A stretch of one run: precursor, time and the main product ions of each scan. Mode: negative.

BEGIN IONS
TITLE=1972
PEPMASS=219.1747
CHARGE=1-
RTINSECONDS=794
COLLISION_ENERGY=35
78.9575 1
219.1748 100
END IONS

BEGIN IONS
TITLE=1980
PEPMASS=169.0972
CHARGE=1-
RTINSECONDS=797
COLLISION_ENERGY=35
78.9578 8
125.0963 9
150.9381 6
169.0970 100
END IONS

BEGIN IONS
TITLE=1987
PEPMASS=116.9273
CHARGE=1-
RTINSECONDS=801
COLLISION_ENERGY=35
60.9917 8
72.9683 3
73.0281 4
74.9923 3
99.9243 17
116.9272 100
END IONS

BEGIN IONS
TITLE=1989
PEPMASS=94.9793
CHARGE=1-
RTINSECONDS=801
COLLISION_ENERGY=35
76.9686 100
94.9792 65
END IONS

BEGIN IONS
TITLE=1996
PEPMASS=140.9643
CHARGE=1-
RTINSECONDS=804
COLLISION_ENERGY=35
74.9924 100
75.9932 6
END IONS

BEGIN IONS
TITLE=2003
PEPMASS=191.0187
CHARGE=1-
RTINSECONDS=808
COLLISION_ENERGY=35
57.0335 4
85.0281 32
86.0318 5
87.0073 100
88.0107 4
90.9702 6
111.0074 84
112.0113 11
129.0182 7
150.9586 5
164.9377 21
191.0175 4
END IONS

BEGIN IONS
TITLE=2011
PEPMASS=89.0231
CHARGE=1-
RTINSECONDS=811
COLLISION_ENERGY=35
59.0124 16
74.9893 100
75.9610 10
83.0637 7
END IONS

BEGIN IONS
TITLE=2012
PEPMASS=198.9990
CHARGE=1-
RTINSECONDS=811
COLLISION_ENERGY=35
58.9925 24
68.9943 25
128.9955 100
146.9862 18
154.9586 6
172.9760 5
176.9407 6
END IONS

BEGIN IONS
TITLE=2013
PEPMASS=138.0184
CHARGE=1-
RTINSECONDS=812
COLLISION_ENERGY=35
74.9924 100
78.9576 15
END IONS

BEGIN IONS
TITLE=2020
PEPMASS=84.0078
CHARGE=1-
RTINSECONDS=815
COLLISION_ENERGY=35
68.1833 100
END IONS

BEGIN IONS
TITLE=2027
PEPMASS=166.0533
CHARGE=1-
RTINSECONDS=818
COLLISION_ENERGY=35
60.9918 2
68.9944 13
79.9559 37
80.9638 4
122.9661 6
140.9766 3
166.0531 100
END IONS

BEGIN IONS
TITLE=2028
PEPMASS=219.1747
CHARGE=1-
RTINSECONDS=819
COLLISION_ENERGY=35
219.0940 1
219.1313 1
219.1393 1
219.1747 100
219.2677 1
END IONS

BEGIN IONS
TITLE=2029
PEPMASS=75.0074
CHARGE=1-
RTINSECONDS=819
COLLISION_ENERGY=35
50.6902 3
51.2279 3
52.4529 3
66.5778 3
72.3383 3
72.9919 4
73.0281 4
75.0073 100
END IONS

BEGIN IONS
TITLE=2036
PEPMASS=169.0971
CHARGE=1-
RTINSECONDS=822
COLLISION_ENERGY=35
71.0125 10
108.1074 7
122.1274 8
125.0957 11
169.0972 100
END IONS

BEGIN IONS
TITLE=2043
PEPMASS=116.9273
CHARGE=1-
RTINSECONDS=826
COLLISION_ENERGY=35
60.9918 14
72.9684 7
73.0281 6
74.9926 4
99.9244 18
116.9272 100
END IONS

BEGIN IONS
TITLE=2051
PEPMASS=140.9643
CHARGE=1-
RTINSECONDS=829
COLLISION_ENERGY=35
74.9924 100
75.9930 7
END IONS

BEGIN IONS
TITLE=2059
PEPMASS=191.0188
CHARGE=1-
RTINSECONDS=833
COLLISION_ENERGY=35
71.0125 5
85.0281 31
87.0074 91
88.0106 5
90.9699 6
111.0074 100
112.0108 10
129.0183 7
164.9382 17
191.0188 7
END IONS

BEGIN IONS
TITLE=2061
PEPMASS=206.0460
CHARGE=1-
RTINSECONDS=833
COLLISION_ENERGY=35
74.9924 24
79.9560 5
140.9639 11
158.9751 5
166.0531 100
188.9394 5
END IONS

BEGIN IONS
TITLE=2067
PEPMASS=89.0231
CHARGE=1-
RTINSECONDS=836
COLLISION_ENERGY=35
59.0125 2
73.0100 3
89.0231 100
END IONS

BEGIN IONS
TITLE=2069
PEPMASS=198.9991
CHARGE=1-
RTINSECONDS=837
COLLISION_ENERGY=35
58.9925 21
68.9943 27
128.9956 100
146.9863 13
154.9588 5
176.9413 5
END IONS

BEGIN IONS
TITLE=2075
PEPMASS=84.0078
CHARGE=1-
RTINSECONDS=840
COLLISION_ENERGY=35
56.1547 88
59.8670 100
73.0757 92
END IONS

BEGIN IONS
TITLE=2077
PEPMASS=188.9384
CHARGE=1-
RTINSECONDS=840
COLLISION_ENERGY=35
56.9944 63
59.9838 9
79.9586 3
102.0553 4
114.9635 16
117.9565 4
148.9606 36
188.9386 100
END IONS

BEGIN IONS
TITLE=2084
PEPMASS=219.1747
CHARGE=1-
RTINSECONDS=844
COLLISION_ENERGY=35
78.9575 1
219.1747 100
END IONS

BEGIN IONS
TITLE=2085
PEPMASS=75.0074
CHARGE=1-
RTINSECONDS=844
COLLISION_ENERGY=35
50.5189 2
57.4080 3
61.6726 3
72.9916 5
73.0282 4
75.0073 100
END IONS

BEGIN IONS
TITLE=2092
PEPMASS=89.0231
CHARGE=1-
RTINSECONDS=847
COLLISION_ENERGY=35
59.0125 20
62.0464 7
64.9604 6
72.9919 11
74.9894 100
75.9607 8
END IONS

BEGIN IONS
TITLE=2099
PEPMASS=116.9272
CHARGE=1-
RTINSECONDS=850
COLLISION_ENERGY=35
59.0124 1
60.9917 13
72.9684 4
73.0280 6
74.9923 3
99.9243 18
116.9272 100
END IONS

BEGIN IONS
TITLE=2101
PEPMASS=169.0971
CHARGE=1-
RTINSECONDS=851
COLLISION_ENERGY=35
51.9829 6
71.0125 9
78.9576 28
125.0959 10
150.9377 11
169.0973 100
END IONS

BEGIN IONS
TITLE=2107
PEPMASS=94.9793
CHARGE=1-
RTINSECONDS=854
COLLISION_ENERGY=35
76.9686 100
94.9792 63
END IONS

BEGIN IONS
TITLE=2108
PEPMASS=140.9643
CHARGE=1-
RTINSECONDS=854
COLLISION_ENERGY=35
74.9924 100
75.9932 7
END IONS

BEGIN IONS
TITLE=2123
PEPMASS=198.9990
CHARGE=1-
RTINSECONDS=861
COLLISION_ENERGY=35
58.9925 18
68.9943 28
128.9955 100
146.9863 15
154.9591 7
172.9765 4
END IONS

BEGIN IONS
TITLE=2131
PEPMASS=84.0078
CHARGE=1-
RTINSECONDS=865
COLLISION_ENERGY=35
58.6819 100
63.0234 85
68.0157 99
69.4458 91
69.7743 79
78.4167 95
END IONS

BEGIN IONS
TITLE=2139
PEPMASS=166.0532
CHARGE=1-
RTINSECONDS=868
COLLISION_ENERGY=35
60.9918 2
68.9944 12
79.9559 34
80.9638 3
122.9662 7
140.9770 3
166.0531 100
END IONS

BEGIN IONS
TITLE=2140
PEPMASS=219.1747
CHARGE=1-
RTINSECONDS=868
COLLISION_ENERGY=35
78.9577 1
219.1747 100
END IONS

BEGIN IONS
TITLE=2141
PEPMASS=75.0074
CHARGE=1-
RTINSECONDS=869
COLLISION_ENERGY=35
52.7343 2
56.3876 3
66.6812 3
72.9917 7
75.0073 100
END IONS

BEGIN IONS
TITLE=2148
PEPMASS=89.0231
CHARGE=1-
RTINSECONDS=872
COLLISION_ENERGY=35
50.2982 2
64.4191 2
71.0126 3
89.0230 100
END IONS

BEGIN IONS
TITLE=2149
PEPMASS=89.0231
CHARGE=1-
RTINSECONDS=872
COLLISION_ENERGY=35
59.0124 20
59.9706 6
61.9643 6
74.9894 100
75.9607 8
END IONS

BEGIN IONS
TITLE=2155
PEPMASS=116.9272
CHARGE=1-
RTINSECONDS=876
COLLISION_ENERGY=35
59.0125 2
60.9917 15
67.8851 1
71.0124 1
72.9684 7
73.0280 7
74.9923 4
90.9699 1
99.9243 16
116.9272 100
END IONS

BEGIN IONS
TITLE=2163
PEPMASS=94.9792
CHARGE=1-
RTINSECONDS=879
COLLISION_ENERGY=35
76.9686 100
94.9792 67
END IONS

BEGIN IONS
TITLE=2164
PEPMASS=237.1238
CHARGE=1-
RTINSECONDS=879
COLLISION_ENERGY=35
61.9869 5
78.9578 7
103.1039 2
166.0529 18
193.1338 15
200.8983 3
218.9101 5
237.1239 100
END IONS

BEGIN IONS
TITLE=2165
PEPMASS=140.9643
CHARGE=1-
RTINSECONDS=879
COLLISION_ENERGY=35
74.9924 100
75.9931 6
END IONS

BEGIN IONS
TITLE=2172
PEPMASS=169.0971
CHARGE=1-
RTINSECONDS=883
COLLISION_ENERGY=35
52.0365 6
57.0825 7
78.9274 6
83.9246 6
117.9013 7
125.0958 14
150.9364 12
169.0972 100
END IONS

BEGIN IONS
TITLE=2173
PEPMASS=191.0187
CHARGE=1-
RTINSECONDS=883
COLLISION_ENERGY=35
57.0332 7
71.0124 9
85.0281 27
87.0073 86
90.9703 7
111.0075 100
112.0102 13
129.0177 11
150.9579 9
164.9387 17
180.1906 5
END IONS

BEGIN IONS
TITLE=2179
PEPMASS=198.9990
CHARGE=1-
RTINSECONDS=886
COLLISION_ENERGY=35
58.9925 27
68.9943 30
78.9576 5
128.9955 100
146.9861 15
154.9589 9
176.9407 4
END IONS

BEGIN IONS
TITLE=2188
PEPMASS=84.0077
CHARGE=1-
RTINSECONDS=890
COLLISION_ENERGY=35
53.6274 100
END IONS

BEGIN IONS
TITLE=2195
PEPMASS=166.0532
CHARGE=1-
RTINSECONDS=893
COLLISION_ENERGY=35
60.9916 2
68.9944 14
79.9559 36
80.9636 3
122.9662 7
140.9767 4
166.0531 100
END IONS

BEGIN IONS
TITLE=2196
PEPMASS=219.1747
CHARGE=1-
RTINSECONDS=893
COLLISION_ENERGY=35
78.9575 1
219.1747 100
END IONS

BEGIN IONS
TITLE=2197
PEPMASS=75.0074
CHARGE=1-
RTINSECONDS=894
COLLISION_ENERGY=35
50.1164 2
52.2435 2
54.5657 2
59.9212 2
67.4402 3
72.9916 4
73.0281 5
75.0073 100
END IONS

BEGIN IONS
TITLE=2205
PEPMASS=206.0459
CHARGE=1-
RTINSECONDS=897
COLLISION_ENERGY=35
56.9944 5
74.9924 28
79.9559 8
140.9642 12
166.0531 100
188.9385 8
END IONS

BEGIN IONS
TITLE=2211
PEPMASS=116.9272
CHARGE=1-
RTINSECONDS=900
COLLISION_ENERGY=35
60.9917 20
72.9682 7
73.0281 8
74.9924 3
76.9897 1
78.8991 1
90.9699 1
99.9244 16
116.9272 100
END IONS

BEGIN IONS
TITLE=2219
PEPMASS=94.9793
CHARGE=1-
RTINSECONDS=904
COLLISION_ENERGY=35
76.9686 100
94.9792 68
END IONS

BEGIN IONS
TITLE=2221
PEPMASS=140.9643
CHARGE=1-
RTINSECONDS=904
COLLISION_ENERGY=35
74.9924 100
75.9932 6
END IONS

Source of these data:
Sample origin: Mus musculus
MS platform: Thermo Q Exactive Orbitrap
Genotype: wild type dam
Health: normal pregnancy (euglycemic)
Treatment: 13C-glucose infusion of dam for 3 hours
Material: fetal brain
Time: embryonic day 15
Data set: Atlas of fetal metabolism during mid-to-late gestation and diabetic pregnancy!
